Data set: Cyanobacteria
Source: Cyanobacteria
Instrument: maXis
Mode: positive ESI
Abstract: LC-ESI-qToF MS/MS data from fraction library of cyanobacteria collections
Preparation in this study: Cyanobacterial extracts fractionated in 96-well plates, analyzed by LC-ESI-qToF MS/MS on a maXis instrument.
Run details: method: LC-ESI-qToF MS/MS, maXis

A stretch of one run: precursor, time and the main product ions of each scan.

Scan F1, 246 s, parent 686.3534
n	m/z	Intensity
1	686.3563	100
2	684.4097	28
3	683.3969	31
4	683.1907	21
5	682.1835	12
6	668.4197	9
7	667.4107	14
8	639.4009	8
9	639.2618	9
10	622.4052	9
11	621.4009	15
12	602.2319	8
13	543.1874	9
14	462.3035	15
15	461.3011	21
16	413.2220	26
17	409.2184	12
18	276.1562	14
19	275.1478	28
20	274.1433	91
21	260.1287	19
22	225.1320	11
23	224.1295	39
24	209.0706	19
25	207.1228	11
26	206.1179	29
27	180.1397	52
28	161.9439	8

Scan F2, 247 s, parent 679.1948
n	m/z	Intensity
1	679.1971	100
2	677.6864	3
3	677.1833	30
4	676.6898	3
5	676.1897	3
6	645.2241	3
7	644.2253	4
8	643.2202	10
9	635.1979	3
10	634.1995	3
11	633.1938	4
12	601.2349	3
13	600.2361	9
14	599.2324	27
15	585.1836	3
16	577.1495	2
17	575.1497	2
18	542.1957	4
19	541.1900	8
20	461.2955	1
21	432.1226	3
22	431.1174	6
23	429.1435	2
24	417.1029	3
25	415.1244	3
26	401.1493	3
27	361.0724	2
28	206.1156	1

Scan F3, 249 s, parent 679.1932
n	m/z	Intensity
1	679.1937	100
2	677.1832	68
3	676.6939	3
4	676.1873	4
5	644.2252	8
6	643.2230	20
7	635.1917	10
8	634.1957	8
9	633.1957	18
10	601.2374	9
11	600.2322	20
12	599.2327	43
13	585.1806	4
14	577.1504	6
15	575.1500	7
16	542.1907	4
17	541.1920	12
18	475.1093	6
19	435.1109	6
20	431.1179	14
21	417.1017	6
22	415.1222	4
23	401.1517	6
24	361.0684	4
25	343.1067	3
26	224.1263	6
27	206.1174	5
28	180.1359	5

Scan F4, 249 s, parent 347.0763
n	m/z	Intensity
1	347.0772	46
2	339.1009	6
3	338.2105	6
4	336.1056	6
5	331.0957	13
6	330.0971	100
7	329.0861	26
8	327.1294	15
9	312.0303	14
10	294.0227	7
11	289.0814	6
12	270.7498	6
13	269.1311	6
14	255.0442	6
15	247.0378	19
16	246.0399	72
17	242.1617	6
18	242.0564	7
19	230.0760	6
20	230.0140	6
21	224.1238	8
22	224.0455	6
23	212.0036	6
24	202.0558	6
25	195.0700	6
26	189.1139	6
27	141.0552	7
28	125.0051	6

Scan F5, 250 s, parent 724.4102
n	m/z	Intensity
1	724.4139	100
2	722.4454	4
3	722.3936	7
4	721.4437	4
5	720.4382	10
6	708.4172	3
7	707.4067	12
8	706.4037	20
9	565.3063	3
10	563.3340	2
11	547.3238	3
12	546.3211	16
13	545.3200	31
14	545.2234	2
15	522.2662	2
16	448.2642	13
17	431.2631	3
18	430.2509	7
19	363.1730	3
20	362.1739	3
21	361.1715	9
22	336.1851	2
23	335.1805	8
24	300.1460	3
25	246.1082	4
26	180.1383	5
27	138.0505	2
28	110.0986	3

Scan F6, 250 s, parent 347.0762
n	m/z	Intensity
1	347.0784	100
2	331.0952	12
3	330.0980	70
4	329.9754	6
5	329.0901	57
6	319.2001	8
7	314.0932	7
8	312.0285	12
9	305.1491	10
10	280.0305	7
11	275.0702	10
12	256.0447	10
13	255.0436	19
14	248.9982	8
15	246.0414	47
16	237.0692	6
17	236.0682	6
18	235.0327	7
19	231.0829	8
20	227.9471	7
21	224.0457	8
22	203.0444	6
23	200.0438	7
24	189.1713	7
25	180.0469	15
26	163.0399	7
27	157.0851	6
28	154.0722	9

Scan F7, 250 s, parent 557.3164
n	m/z	Intensity
1	557.3192	100
2	540.3160	14
3	539.3103	24
4	537.5093	8
5	534.9882	7
6	532.2252	9
7	525.3298	8
8	524.3145	7
9	519.9910	10
10	519.4873	8
11	447.0827	7
12	443.3242	8
13	436.3245	7
14	432.2130	11
15	431.2045	10
16	371.1987	8
17	370.2331	12
18	361.6851	8
19	353.2081	21
20	347.1610	8
21	332.1258	7
22	330.2135	17
23	321.9832	7
24	307.1234	8
25	272.1566	7
26	186.9968	8
27	176.0706	7
28	149.0899	7

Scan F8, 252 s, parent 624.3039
n	m/z	Intensity
1	624.3082	100
2	622.3574	8
3	622.3192	10
4	621.3860	19
5	587.3307	10
6	561.3092	13
7	557.3206	7
8	513.2385	12
9	512.2183	8
10	511.2252	10
11	492.2466	11
12	471.2481	12
13	469.2448	24
14	468.2333	12
15	467.2353	35
16	458.2249	8
17	436.2124	7
18	424.1891	11
19	403.2207	10
20	375.2238	10
21	355.2693	8
22	318.1038	10
23	298.1976	8
24	239.0841	9
25	214.0500	12
26	182.0253	7
27	135.0874	9
28	116.8558	7

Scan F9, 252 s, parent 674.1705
n	m/z	Intensity
1	674.1781	22
2	657.1999	6
3	656.2056	4
4	655.2033	7
5	643.2083	6
6	635.1941	18
7	634.1944	25
8	633.1942	100
9	619.1426	6
10	577.1568	6
11	576.1595	6
12	575.1501	24
13	480.0544	4
14	479.0388	4
15	475.1021	6
16	463.1030	4
17	435.1127	14
18	435.0472	5
19	432.1240	5
20	431.1172	23
21	415.1254	4
22	361.0772	4
23	347.0768	4
24	239.0488	5
25	215.0847	7
26	212.0548	5
27	211.0520	9
28	198.0564	9

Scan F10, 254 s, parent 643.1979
n	m/z	Intensity
1	643.2013	100
2	640.2989	13
3	628.3147	21
4	626.1869	17
5	625.1890	19
6	609.1113	17
7	589.1559	13
8	588.1619	16
9	587.1547	24
10	586.1581	40
11	585.1635	60
12	484.2913	12
13	401.1017	36
14	383.0872	12
15	362.6670	14
16	358.1026	18
17	357.1049	18
18	329.1125	20
19	298.1187	15
20	255.0459	12
21	243.1789	12
22	224.1682	15
23	213.0676	30
24	201.0706	41
25	184.0417	49
26	166.0317	29
27	157.0789	26
28	121.1032	30

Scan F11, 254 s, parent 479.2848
n	m/z	Intensity
1	479.2881	100
2	477.2707	19
3	476.7611	4
4	476.3223	3
5	476.2553	5
6	427.7575	4
7	402.1778	3
8	371.1761	3
9	369.0587	5
10	360.1735	4
11	348.0714	7
12	347.0869	4
13	344.1992	7
14	343.2015	16
15	338.1049	4
16	330.0949	4
17	329.1477	4
18	324.2374	3
19	322.2281	3
20	259.1498	4
21	248.1231	3
22	228.2027	3
23	228.1546	3
24	191.1347	4
25	168.1003	4
26	167.0024	4
27	136.0817	4
28	120.0835	4

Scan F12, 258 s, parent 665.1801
n	m/z	Intensity
1	665.1870	100
2	656.2999	12
3	609.1298	17
4	607.1429	56
5	606.3471	11
6	594.3225	23
7	593.3281	17
8	565.1454	14
9	564.1591	24
10	563.1438	33
11	556.2194	12
12	531.3215	14
13	503.3003	12
14	423.2820	30
15	405.2693	18
16	384.2498	14
17	383.0958	11
18	381.0712	12
19	362.1973	11
20	361.0777	12
21	359.0808	18
22	331.2599	13
23	322.0649	18
24	321.1699	11
25	316.1225	11
26	306.1760	11
27	264.1285	11
28	256.2011	11

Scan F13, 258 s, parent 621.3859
n	m/z	Intensity
1	621.3908	73
2	619.3070	18
3	618.3130	28
4	617.3154	14
5	542.2703	17
6	511.2213	16
7	503.2546	13
8	490.5618	15
9	483.2147	13
10	479.2006	14
11	468.2340	14
12	467.2358	39
13	439.6990	14
14	391.8281	14
15	368.1991	22
16	367.1949	17
17	366.1901	56
18	289.2173	14
19	285.1094	15
20	277.1926	15
21	274.1075	14
22	240.0911	20
23	239.0883	100
24	224.1632	29
25	191.1871	13
26	184.1341	14
27	180.0118	14
28	142.1354	14

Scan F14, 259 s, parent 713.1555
n	m/z	Intensity
1	713.1601	100
2	711.4134	10
3	710.4269	7
4	680.1791	23
5	679.1799	58
6	678.1908	32
7	677.1855	72
8	636.1937	7
9	635.1902	28
10	634.2010	28
11	633.7059	7
12	633.1945	67
13	577.1492	15
14	575.1468	39
15	551.2928	13
16	465.0997	7
17	461.0908	8
18	438.0184	7
19	435.1115	9
20	433.1191	8
21	431.1358	7
22	417.1004	6
23	405.0686	9
24	363.6909	7
25	361.0776	12
26	341.1380	6
27	262.0638	6
28	181.1188	8

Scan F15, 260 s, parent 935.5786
n	m/z	Intensity
1	481.2934	5
2	480.2908	32
3	479.2881	100
4	478.2743	6
5	477.2711	18

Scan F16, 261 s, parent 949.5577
n	m/z	Intensity
1	841.0334	5
2	716.1660	6
3	665.2057	5
4	637.1169	5
5	623.4215	5
6	622.2095	5
7	598.7054	5
8	569.3203	5
9	528.2469	5
10	503.2894	5
11	498.3011	5
12	497.2903	8
13	496.2867	21
14	495.2831	57
15	494.2694	65
16	493.2655	99
17	491.2826	7
18	480.2903	14
19	480.1344	5
20	479.2824	40
21	477.2624	11
22	397.1362	5
23	343.1996	35
24	342.1868	15
25	341.1845	100
26	298.9161	5
27	279.0521	4
28	201.1261	5

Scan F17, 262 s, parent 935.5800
n	m/z	Intensity
1	481.2933	7
2	480.2907	33
3	479.2878	100
4	478.2745	6
5	477.2708	21

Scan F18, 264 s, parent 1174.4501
n	m/z	Intensity
1	719.1538	6
2	718.1580	24
3	717.1558	49
4	716.1603	55
5	715.1584	100
6	714.1641	30
7	713.1592	28
8	681.1814	8
9	680.1826	10
10	679.1824	29
11	678.1870	12
12	677.1818	14
13	480.2895	7
14	479.2874	14
15	477.2698	8

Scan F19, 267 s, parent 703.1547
n	m/z	Intensity
1	703.1542	88
2	701.1592	100
3	691.1776	64
4	669.1768	12
5	668.1744	19
6	667.1775	62
7	666.1830	26
8	665.1812	70
9	621.1342	10
10	619.1304	10
11	610.1380	9
12	609.1355	11
13	607.1397	27
14	591.1146	9
15	585.1582	13
16	477.1314	9
17	477.0996	21
18	471.1230	9
19	463.0566	8
20	453.1339	16
21	435.1165	10
22	341.0822	11
23	239.0495	13
24	215.0841	26
25	211.0516	13
26	206.1194	16
27	198.0582	24
28	193.0376	11

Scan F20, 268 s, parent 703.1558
n	m/z	Intensity
1	703.1575	82
2	701.1568	100
3	691.1764	33
4	687.1555	10
5	670.1686	6
6	669.1787	6
7	668.1807	19
8	667.1793	27
9	666.1823	29
10	665.1827	75
11	655.1867	4
12	623.0980	6
13	621.1284	5
14	609.1392	11
15	608.1461	12
16	607.1385	24
17	563.1512	9
18	479.0681	6
19	479.0370	7
20	435.1123	5
21	359.0725	7
22	347.0700	6
23	246.0403	6
24	240.0444	6
25	239.0468	9
26	215.0858	13
27	211.0515	5
28	206.1172	6

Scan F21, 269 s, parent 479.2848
n	m/z	Intensity
1	479.2876	100
2	477.2729	59
3	343.1983	9
4	342.1876	3
5	341.1798	6

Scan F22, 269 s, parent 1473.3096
n	m/z	Intensity
1	1469.2729	8
2	1430.3094	11
3	1429.3120	17
4	1428.3091	11
5	1427.3097	32
6	1426.3120	9
7	1425.3192	15
8	781.1270	8
9	778.1381	13
10	777.1401	10
11	776.1364	8
12	739.1370	21
13	738.1429	31
14	737.1403	97
15	736.1458	53
16	735.1414	100
17	717.1523	27
18	716.1558	31
19	715.1569	52
20	714.1631	38
21	713.1571	66
22	699.1635	13
23	675.0816	8
24	674.0792	9
25	673.0840	17
26	639.0974	13
27	637.1017	14
28	636.1091	17

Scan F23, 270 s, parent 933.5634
n	m/z	Intensity
1	480.2908	19
2	479.2880	73
3	478.2761	26
4	477.2736	100

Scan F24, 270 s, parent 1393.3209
n	m/z	Intensity
1	1393.3264	7
2	718.1503	7
3	717.1595	21
4	716.1536	27
5	715.1577	83
6	714.1620	33
7	713.3443	7
8	713.1573	100
9	711.1672	8
10	707.4017	7
11	706.4003	13
12	706.1553	16
13	705.1540	23
14	704.1608	51
15	703.1584	85
16	702.1602	63
17	701.1589	90
18	697.1628	7
19	696.3297	6
20	695.1624	7
21	693.1702	17
22	691.1696	14
23	687.1679	6
24	686.1738	7
25	678.1777	7
26	677.1866	18
27	668.1714	6
28	453.1297	6

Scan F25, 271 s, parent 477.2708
n	m/z	Intensity
1	477.2742	100
2	475.2712	2
3	474.7597	1
4	474.2599	1
5	343.2004	2
6	342.1855	2
7	341.1841	4
8	321.2183	1

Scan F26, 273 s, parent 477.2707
n	m/z	Intensity
1	477.2739	100
2	475.7696	1
3	475.3800	1
4	475.2682	2
5	474.7700	1
6	474.2635	1
7	347.0788	1
8	345.2086	1
9	343.1982	3
10	342.1830	1
11	341.1842	5
12	325.1519	1
13	168.1021	1
14	148.0354	1

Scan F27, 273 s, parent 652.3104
n	m/z	Intensity
1	652.3132	100
2	649.0938	4
3	597.3381	2
4	549.2452	2
5	547.2334	2
6	546.2263	2
7	512.7170	1
8	501.1578	1
9	481.2228	4
10	424.1209	3
11	422.1194	2
12	419.1934	1
13	408.1226	2
14	393.1643	3
15	392.1623	2
16	361.1787	2
17	348.0801	2
18	347.0789	2
19	334.6515	2
20	329.0884	2
21	324.1440	2
22	246.0381	1
23	239.0684	2
24	216.1475	2
25	211.0515	7
26	199.1272	2
27	198.0578	3
28	180.0463	2

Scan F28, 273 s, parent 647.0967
n	m/z	Intensity
1	647.1047	79
2	645.2372	100
3	644.2042	36
4	613.1383	23
5	602.2609	45
6	601.7745	26
7	601.2416	66
8	595.7242	23
9	586.1569	26
10	574.2177	22
11	545.1799	26
12	483.3060	29
13	469.2508	27
14	452.2824	25
15	447.0912	26
16	424.1174	49
17	423.7287	28
18	423.0489	22
19	422.1154	91
20	392.1587	28
21	255.1188	23
22	246.0381	41
23	234.0666	24
24	212.0027	31
25	195.0657	23
26	192.2120	24
27	185.0478	24
28	173.0362	22

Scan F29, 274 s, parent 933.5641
n	m/z	Intensity
1	481.2936	4
2	480.2913	23
3	479.2885	100
4	478.2759	21
5	477.2733	81

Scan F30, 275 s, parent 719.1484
n	m/z	Intensity
1	719.1550	12
2	717.1553	81
3	716.1601	54
4	715.1571	100
5	682.1794	6
6	681.1813	16
7	680.1838	34
8	679.1808	51
9	678.1888	12
10	677.1835	19
11	653.3193	5
12	652.3106	9
13	637.1987	8
14	636.1943	22
15	635.1923	28
16	634.1971	15
17	633.1948	13
18	622.1394	6
19	621.1467	5
20	578.1531	5
21	577.1525	13
22	576.1504	6
23	575.1569	6
24	475.1104	7
25	437.1084	5
26	435.1079	8
27	432.1187	5
28	431.1143	10
